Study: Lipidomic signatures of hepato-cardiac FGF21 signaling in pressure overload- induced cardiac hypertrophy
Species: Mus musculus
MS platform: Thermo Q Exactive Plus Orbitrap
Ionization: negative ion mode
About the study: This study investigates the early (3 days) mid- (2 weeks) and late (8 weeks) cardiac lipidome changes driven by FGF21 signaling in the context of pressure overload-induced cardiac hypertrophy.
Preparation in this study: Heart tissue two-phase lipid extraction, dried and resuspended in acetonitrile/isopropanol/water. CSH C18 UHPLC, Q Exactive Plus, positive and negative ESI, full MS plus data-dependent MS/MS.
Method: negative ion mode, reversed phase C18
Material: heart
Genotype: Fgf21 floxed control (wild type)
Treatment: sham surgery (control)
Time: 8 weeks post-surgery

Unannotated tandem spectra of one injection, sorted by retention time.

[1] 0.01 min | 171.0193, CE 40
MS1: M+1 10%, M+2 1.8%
mz: [171.0191, 167.0911, 142.9911, 127.0285, 104.9945, 99.0440, 92.9945, 88.8793, 63.9351, 61.9868]
intensity: [999, 11, 27, 24, 35, 11, 33, 10, 10, 20]

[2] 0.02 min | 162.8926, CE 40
mz: [162.8927, 145.8897, 142.9921, 135.0441, 119.0487, 118.9913, 118.9231, 116.9199, 101.9228, 92.9943, 91.0176, 69.0686]
intensity: [999, 68, 16, 10, 13, 24, 8, 30, 9, 48, 16, 16]

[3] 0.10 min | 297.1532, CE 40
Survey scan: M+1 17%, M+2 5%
mz: [297.1530, 216.9908, 216.0089, 197.0275, 184.0189, 183.0114]
intensity: [999, 23, 24, 55, 28, 530]

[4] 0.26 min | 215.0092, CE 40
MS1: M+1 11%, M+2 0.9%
mz: [215.0097, 197.8564, 182.8589, 172.0033, 171.0193, 144.0080]
intensity: [999, 6, 37, 13, 25, 151]

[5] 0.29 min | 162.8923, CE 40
mz: [162.8927, 145.8897, 142.9921, 142.9246, 135.0450, 119.0490, 118.9911, 118.9230, 116.9196, 114.9984, 92.9943, 91.0178, 70.0941, 68.9942]
intensity: [999, 60, 25, 7, 7, 7, 11, 6, 35, 6, 35, 6, 8, 6]

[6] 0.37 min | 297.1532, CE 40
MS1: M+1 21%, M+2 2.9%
mz: [297.1529, 256.9837, 236.9978, 197.0269, 184.0193, 183.0113, 69.0961]
intensity: [999, 29, 22, 50, 41, 511, 52]

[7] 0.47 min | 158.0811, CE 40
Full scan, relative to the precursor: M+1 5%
mz: [158.0814, 141.8893, 140.0703, 116.9273, 116.0705, 115.9194, 99.9244, 98.0595, 58.0283]
intensity: [97, 60, 47, 44, 206, 999, 45, 40, 189]

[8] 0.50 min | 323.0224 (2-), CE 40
mz: [485.1224, 323.0221, 283.5455, 283.0435, 251.0632, 220.0198, 213.0119, 143.9003, 96.9586, 80.9638, 79.9558]
intensity: [26, 999, 146, 644, 106, 26, 31, 126, 30, 82, 334]

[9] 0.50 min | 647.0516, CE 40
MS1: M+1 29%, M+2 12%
mz: [647.0542, 596.4227, 567.0923, 504.1730, 487.1397, 80.9635, 79.9559]
intensity: [999, 99, 194, 114, 200, 106, 239]

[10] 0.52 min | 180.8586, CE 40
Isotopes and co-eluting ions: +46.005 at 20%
mz: [180.8581, 80.9637]
intensity: [999, 46]

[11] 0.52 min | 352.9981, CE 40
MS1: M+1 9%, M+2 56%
mz: [352.9981, 334.9872, 265.0172, 263.0017, 236.9861, 211.9540, 157.0973, 155.0816, 151.9685, 149.9529, 129.0657, 88.0389, 86.0232, 74.0232]
intensity: [587, 249, 66, 999, 49, 172, 95, 211, 73, 142, 40, 102, 141, 173]

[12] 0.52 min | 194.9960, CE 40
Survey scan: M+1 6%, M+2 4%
mz: [194.9962, 123.0109, 80.9636, 79.9559]
intensity: [121, 687, 166, 999]
